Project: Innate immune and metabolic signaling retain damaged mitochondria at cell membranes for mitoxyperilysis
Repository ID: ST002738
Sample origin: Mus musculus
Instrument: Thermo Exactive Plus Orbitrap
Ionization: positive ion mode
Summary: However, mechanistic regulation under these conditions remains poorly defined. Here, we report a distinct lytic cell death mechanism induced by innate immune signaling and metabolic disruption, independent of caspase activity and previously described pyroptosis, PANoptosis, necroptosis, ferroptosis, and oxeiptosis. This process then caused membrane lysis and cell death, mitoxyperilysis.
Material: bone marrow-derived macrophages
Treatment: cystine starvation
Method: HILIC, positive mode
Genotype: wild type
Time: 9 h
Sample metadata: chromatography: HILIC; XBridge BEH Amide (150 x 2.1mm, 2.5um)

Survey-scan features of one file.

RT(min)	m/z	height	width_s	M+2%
9.85	182.0809	4.0e5	12	-
9.85	808.5806	3.9e5	14	-
9.85	400.1888	3.9e5	12	-
9.85	746.5066	3.0e5	10	-
9.85	752.5560	2.7e5	12	-
9.85	784.5064	2.5e5	41	-
9.85	413.1841	2.5e5	10	-
9.89	786.5971	2.4e6	12	19
9.89	782.5642	5.9e5	17	-
9.89	293.1898	4.5e5	17	-
9.89	125.0708	3.8e5	22	-
9.89	768.5497	2.5e5	14	-
9.89	585.3729	2.5e5	24	-
9.89	105.9536	2.3e5	55	-
9.89	303.1903	2.3e5	10	-
9.89	744.5874	2.2e5	10	-
9.93	258.2783	2.2e6	34	-
9.93	758.5654	1.7e6	12	-
9.93	245.1488	1.3e6	12	-
9.93	746.6031	8.1e5	17	-
9.93	144.0653	4.9e5	14	-
9.93	267.1306	4.1e5	12	-
9.93	290.2064	4.1e5	12	-
9.93	730.5352	3.9e5	10	-
9.93	728.5563	2.6e5	19	-
9.97	138.0912	1.8e6	122	-
9.97	702.5402	8.0e5	14	-
9.97	746.5673	5.3e5	17	-
9.97	192.0685	4.2e5	14	-
9.97	121.9660	4.1e5	53	-
9.97	265.0787	3.9e5	38	-
9.97	718.5714	3.8e5	14	-
9.97	754.5315	3.4e5	10	-
10.01	734.5674	1.3e6	12	-
10.01	704.5194	7.1e5	10	-
10.01	383.1622	7.0e5	31	-
10.01	744.5510	6.0e5	14	-
10.01	182.1901	5.1e5	31	-
10.01	720.5518	3.4e5	10	-
10.01	205.0968	3.2e5	10	-
10.01	674.5084	2.5e5	10	-
10.05	706.5351	2.8e6	10	-
10.05	61.0398	2.7e6	31	-
10.05	272.1307	1.3e6	50	-
10.05	718.5353	6.1e5	14	-
10.05	378.1468	5.9e5	12	-
10.05	423.2047	3.3e5	10	-
10.09	271.2623	6.9e5	64	-
10.09	678.5035	6.2e5	7	-
10.09	320.1052	4.7e5	14	-
10.09	138.9063	4.0e5	55	-
10.09	198.8618	3.5e5	29	-
10.09	265.0667	3.1e5	19	-
10.09	291.1152	3.0e5	12	-
10.09	140.9033	2.6e5	60	-
10.13	530.2869	7.4e5	10	-
10.13	196.8648	3.9e5	26	-
10.17	155.1541	2.2e6	33	-
10.17	134.0599	1.1e6	50	-
10.17	381.1612	7.6e5	19	-
10.17	90.0629	4.9e5	206	-
10.17	345.0901	4.3e5	19	-
10.17	811.6656	3.4e5	17	-
10.17	254.8229	3.1e5	26	-
10.21	323.1083	3.2e6	17	10
10.21	150.0582	2.1e6	17	-
10.21	82.9448	1.5e6	36	-
10.21	185.1646	1.2e6	79	-
10.21	368.1660	1.1e6	17	-
10.21	785.6496	8.8e5	14	-
10.21	426.1682	4.8e5	10	-
10.21	256.8200	4.7e5	26	-
10.21	396.1972	4.6e5	17	-
10.21	217.1541	4.0e5	146	-
10.21	337.1747	3.0e5	17	-
10.21	133.0316	2.7e5	19	-
10.21	471.2261	2.6e5	10	-
10.21	258.8170	2.3e5	29	-
10.25	309.1257	1.1e6	38	-
10.25	184.0723	5.9e5	33	-
10.25	338.4202	3.3e5	29	-
10.29	729.5877	6.5e5	12	-
10.29	352.2297	4.6e5	19	-
10.29	485.3575	4.1e5	26	-
10.29	753.5838	2.8e5	10	-
10.29	702.9507	2.4e5	21	-
10.29	281.7847	2.3e5	38	-
10.33	717.5874	1.5e6	14	-
10.33	841.4697	2.5e5	12	-
10.33	468.9700	2.5e5	24	-
10.37	428.3722	2.9e6	10	-
10.37	124.9997	1.3e6	12	-
10.37	783.5118	1.2e6	12	29
10.37	761.6238	9.7e5	10	-
10.37	726.0557	7.1e5	10	-
10.37	123.0792	5.6e5	12	-
10.37	463.3284	4.7e5	12	-
10.37	351.9790	4.6e5	19	-
10.37	723.5384	3.7e5	10	-
10.37	481.3391	3.3e5	9	-
10.37	338.6208	3.3e5	26	-
10.37	281.9855	3.3e5	17	-
10.37	242.0420	2.7e5	71	-
10.40	226.1908	2.5e6	55	-
10.40	230.2473	2.4e6	33	-
10.40	479.3233	7.8e5	14	-
10.40	711.5379	4.2e5	7	-
10.40	120.1017	3.6e5	14	-
10.44	118.0860	1.6e6	63	-
10.44	267.1443	8.1e5	38	-
10.44	697.5225	8.0e5	9	-
10.44	414.3566	6.3e5	9	-
10.44	376.1888	4.4e5	14	-
10.44	233.0948	3.5e5	19	-
10.44	281.1847	2.7e5	26	-
10.44	434.2420	2.4e5	12	-
10.48	240.0450	8.5e5	60	-
10.48	263.1051	7.2e5	14	-
10.48	661.5257	2.6e5	12	-
10.52	256.8199	3.7e5	24	-
10.56	398.3252	1.6e6	12	-
10.56	360.3612	1.2e6	31	-
10.56	164.1388	2.3e5	26	-
10.60	508.3751	1.1e6	10	-
10.60	386.3252	7.5e5	10	-
10.60	408.2116	5.3e5	17	-
10.60	254.8229	2.9e5	21	-
10.64	862.6202	3.4e5	10	-
10.64	71.0853	3.3e5	14	-
10.64	451.2175	3.3e5	12	-
10.68	836.5390	1.3e6	14	-
10.68	506.3594	9.1e5	9	-
10.68	494.3594	6.9e5	14	-
10.68	811.6655	6.0e5	19	-
10.68	799.6651	4.0e5	17	-
10.68	858.5210	2.4e5	12	-
10.68	192.0513	2.3e5	17	-
10.72	304.2988	2.4e6	23	-
10.72	336.3128	1.6e6	28	-
10.72	785.6494	1.4e6	17	-
10.72	568.3379	1.1e6	9	-
10.72	706.5919	1.1e6	9	-
10.72	570.3539	6.3e5	9	-
10.72	838.5558	5.3e5	19	-
10.72	251.0767	5.1e5	43	-
10.72	326.3769	5.0e5	12	-
10.72	419.7735	3.5e5	21	-
10.72	194.0809	2.6e5	19	-
10.76	544.3387	3.4e6	9	-
10.76	137.0456	1.1e6	28	-
10.76	759.6334	7.0e5	23	-
10.76	488.3101	6.8e5	9	-
10.76	298.3458	5.7e5	12	-
10.76	729.5873	3.7e5	16	-
10.76	611.5372	2.9e5	16	-
10.80	270.3147	1.1e6	35	-
10.80	552.4016	1.0e6	14	-
10.80	280.1846	6.4e5	21	-
10.80	242.1831	4.4e5	14	-
10.80	651.5324	3.3e5	14	-
10.84	625.5165	2.9e6	12	-
10.84	701.5561	2.8e6	12	-
10.84	887.5605	2.7e6	12	16
10.84	725.5538	2.1e6	12	-
10.84	426.3564	1.8e6	9	-
10.84	787.6653	1.4e6	40	-
10.84	342.3353	1.4e6	12	-
10.84	717.5874	1.4e6	9	-
10.84	124.9996	1.2e6	9	-
10.84	340.3197	1.0e6	12	-
10.84	885.5436	9.5e5	23	-
10.84	486.2943	9.2e5	9	-
10.84	212.1753	8.9e5	95	-
10.84	418.1418	6.0e5	14	-
10.84	368.3510	4.9e5	19	-
10.84	463.3282	4.2e5	9	-
10.84	653.5482	3.9e5	16	-
10.84	344.2135	3.1e5	295	-
10.84	337.3160	2.9e5	26	-
10.88	538.3858	1.6e6	9	-
10.88	550.3858	1.4e6	9	-
10.88	521.3422	8.8e5	7	-
10.88	452.3123	8.4e5	12	-
10.88	269.1374	5.9e5	382	-
10.88	815.6956	4.9e5	35	-
10.88	85.1008	4.8e5	18	-
10.88	479.3233	4.5e5	12	-
10.88	761.6236	4.4e5	12	-
10.88	139.0024	3.8e5	370	-
10.88	526.2902	3.7e5	28	-
10.91	629.5488	2.0e6	21	12
10.91	599.5018	1.2e6	9	-
10.91	568.3379	1.1e6	9	-
10.91	502.2914	7.0e5	11	-
10.91	338.3098	5.2e5	28	-
10.91	538.4221	5.0e5	9	-
10.91	548.3702	4.7e5	7	-
10.91	242.1858	4.2e5	16	-
10.91	876.5550	3.8e5	9	-
10.91	64.6009	2.3e5	12	-
10.91	242.2431	2.2e5	14	-
10.95	546.3527	3.0e6	9	-
10.95	582.4224	1.5e6	9	-
10.95	460.2786	1.5e6	9	-
10.95	288.2887	8.0e5	18	-
10.95	240.2680	5.1e5	23	-
10.95	505.5209	4.6e5	11	-
10.95	536.3703	4.3e5	14	-
10.95	192.1379	3.2e5	76	-
10.95	214.1713	3.1e5	9	-
10.95	251.7321	3.0e5	12	-
10.95	178.1223	2.6e5	78	-
10.95	346.3091	2.3e5	23	-
10.99	880.5870	9.7e5	11	22
10.99	601.5178	9.3e5	16	-
10.99	863.5600	7.3e5	11	-
10.99	256.2991	5.1e5	21	-
10.99	340.3924	4.1e5	18	-
11.03	762.5239	3.1e6	73	12
11.03	71.0853	1.1e6	25	-
11.03	575.5017	1.1e6	11	-
11.03	214.3346	6.8e5	16	-
11.03	734.4937	6.3e5	61	-
11.07	510.3907	3.2e6	9	-
11.07	278.1846	2.8e6	16	-
11.07	520.3388	2.7e6	9	-
11.07	791.5589	2.4e6	80	-
11.07	577.5173	2.2e6	14	-
11.07	215.2500	2.2e6	16	-
11.07	308.2816	2.1e6	16	40
11.07	337.3331	1.5e6	16	32
11.07	322.2971	1.4e6	14	32
11.07	508.3388	1.3e6	9	-
11.07	605.5493	1.3e6	23	-
11.07	555.3621	1.2e6	14	-
11.07	477.4897	1.1e6	14	37
11.07	789.5432	9.9e5	70	-
11.07	108.0734	8.9e5	401	-
11.07	837.5426	8.0e5	23	-
11.07	814.5572	5.5e5	80	-
11.07	810.5226	5.5e5	75	-
11.07	229.2655	4.7e5	16	-
11.07	859.5268	3.7e5	23	-
11.07	854.5708	2.8e5	11	-
11.07	261.1437	2.6e5	14	-
11.07	816.7004	2.5e5	54	-
11.07	378.2374	2.5e5	25	-
11.07	184.1693	2.3e5	28	-
11.07	283.2371	2.3e5	21	-
11.11	554.3910	1.4e6	9	-
11.11	372.3095	7.9e5	7	-
11.11	243.1736	5.8e5	378	-
11.11	282.1186	5.0e5	32	-
11.11	212.2368	3.6e5	21	-
11.11	776.5396	3.4e5	70	-
11.11	294.1359	3.4e5	40	-
11.11	549.4867	3.0e5	12	-
11.11	423.4295	2.6e5	14	-
11.11	786.5250	2.3e5	51	-
11.11	298.3093	2.3e5	11	-
11.14	504.3050	1.6e6	9	-
11.14	311.1049	7.6e5	23	-
11.14	191.1427	4.0e5	23	-
11.14	136.0214	4.0e5	223	-
11.14	449.4584	3.8e5	9	-
11.14	452.2758	3.5e5	7	-
11.14	735.4971	3.0e5	40	-
11.14	516.3048	2.5e5	16	-
11.14	407.2310	2.5e5	9	-
11.18	788.5399	1.8e6	80	-
11.18	812.5387	1.3e6	82	-
11.18	132.1017	1.2e6	19	-
11.18	245.1488	9.9e5	14	-
11.18	155.1540	7.5e5	21	-
11.18	504.3415	6.5e5	14	-
11.18	784.5061	5.8e5	63	-
11.18	792.5618	5.5e5	70	-
11.18	362.1731	4.8e5	12	-
11.18	760.5081	4.6e5	66	-
11.18	290.2063	4.4e5	14	-
11.18	395.3982	4.2e5	12	-
11.18	166.0860	2.5e5	12	-
11.22	480.3436	2.5e6	9	-
11.22	270.3146	1.4e6	14	-
11.22	309.3020	1.2e6	14	-
11.22	144.0653	8.7e5	14	-
11.22	181.1081	8.1e5	23	-
11.22	353.1153	7.6e5	113	-
11.22	294.2659	6.5e5	14	-
11.22	161.0918	3.7e5	14	-
11.22	311.2990	3.5e5	12	-
11.22	834.5213	3.1e5	47	-
11.22	326.3768	2.9e5	21	-
11.26	466.3279	2.4e6	9	-
11.26	314.2314	4.1e5	12	-
11.26	323.4710	3.4e5	12	-
11.26	355.1309	2.9e5	14	-
11.26	182.0809	2.6e5	19	-
11.26	246.1593	2.4e5	24	-
11.30	454.2915	3.4e6	9	-
11.30	813.5420	6.0e5	75	-
11.30	274.2731	3.8e5	14	-
11.30	568.3379	3.3e5	7	-
11.30	815.5598	2.9e5	73	-
11.30	490.2895	2.6e5	12	-
11.30	430.3877	2.6e5	16	-
11.30	210.1849	2.4e5	14	-
11.30	521.3425	2.4e5	9	-
11.34	198.1598	8.5e5	75	-
11.34	546.3529	7.1e5	7	-
11.34	297.0892	6.6e5	14	-
11.34	286.2003	6.2e5	14	-
11.34	243.1821	4.5e5	21	-
11.34	402.3564	3.2e5	14	-
11.34	440.3123	2.9e5	10	-
11.34	430.9591	2.6e5	12	-
11.38	510.3543	1.3e6	10	-
11.38	363.2880	1.2e6	14	-
11.38	454.3279	1.2e6	7	-
11.38	460.2786	7.3e5	10	-
11.38	137.0456	7.2e5	30	-
11.38	244.2627	4.7e5	17	-
11.38	645.2991	3.3e5	12	-
11.38	266.2833	2.5e5	14	-
11.42	194.1536	1.8e6	12	-
11.42	510.3906	5.8e5	7	-
11.42	309.2525	2.9e5	14	-
11.46	508.3750	2.9e6	9	-
11.46	361.2724	2.9e6	9	-
11.46	518.3206	1.0e6	9	-
11.46	621.3000	9.2e5	12	-
11.46	240.0893	8.3e5	19	-
11.46	186.2213	7.1e5	14	-
11.46	643.2827	5.2e5	12	-
11.46	603.2913	5.1e5	9	-
11.46	230.7091	3.5e5	12	-
11.50	284.2938	1.9e6	12	-
11.50	192.0685	5.0e5	12	-
11.50	258.2783	4.0e5	26	-
11.50	253.1056	3.7e5	24	-
11.50	270.2782	2.9e5	14	-
11.50	336.5665	2.6e5	10	-
11.54	298.2729	8.3e5	12	-
11.54	581.3068	5.1e5	10	-
11.54	599.3175	4.7e5	12	-
11.54	504.3050	4.6e5	10	-
11.54	280.2625	3.9e5	12	-
11.54	268.2625	3.8e5	12	-
11.54	168.1259	2.9e5	73	-
11.58	272.2938	3.5e5	12	-
11.58	394.1959	2.7e5	10	-
11.58	337.2724	2.2e5	12	-
11.62	468.3071	2.7e6	10	-
11.62	228.2315	1.5e6	12	-
11.62	526.3129	8.4e5	19	-
11.62	286.2730	8.3e5	14	-
11.62	123.0789	4.9e5	26	-
11.62	82.0524	3.3e5	28	-
11.62	180.1379	2.5e5	12	-
11.66	454.2915	1.3e6	10	-
11.66	324.2633	1.0e6	10	-
11.66	85.0759	9.4e5	40	-
11.66	169.1332	6.8e5	14	-
11.66	267.2058	5.7e5	10	-
11.66	272.2574	5.7e5	10	-
11.66	254.2469	4.7e5	10	-
11.66	101.0708	4.3e5	38	-
11.66	524.2973	3.8e5	42	-
11.66	144.1210	3.3e5	75	-
11.66	605.3070	3.1e5	12	-
11.66	98.0711	2.4e5	45	-
11.70	381.1866	1.5e6	14	-
11.70	137.0647	9.9e5	9	-
11.70	454.3278	4.9e5	7	-
11.70	151.0612	3.6e5	28	-
11.74	120.0805	1.2e6	33	-
11.74	584.4268	1.2e6	7	-
11.74	603.2912	7.9e5	9	-
11.74	311.2569	2.6e5	14	-
11.74	430.9591	2.2e5	12	-
11.77	601.3331	2.1e6	9	-
11.77	623.3141	1.9e6	12	-
11.77	183.1619	9.9e5	87	-
11.77	341.3035	9.8e5	12	-
11.77	621.2989	6.4e5	12	-
11.77	182.1900	4.5e5	12	-
11.77	230.2472	3.8e5	26	-
11.77	645.2968	3.3e5	9	-
11.77	137.0583	3.3e5	14	-
11.81	581.3068	1.6e6	12	-
11.81	599.3175	7.8e5	9	-
11.81	263.1051	7.5e5	14	-
11.81	244.2263	6.3e5	14	-
11.81	137.0033	6.0e5	9	-
11.81	150.0580	5.6e5	14	-
11.81	174.0546	5.3e5	19	-
11.81	273.2163	3.3e5	16	-
11.81	316.2106	3.3e5	9	-
11.81	308.1627	2.4e5	12	-
11.81	74.0794	2.2e5	71	-
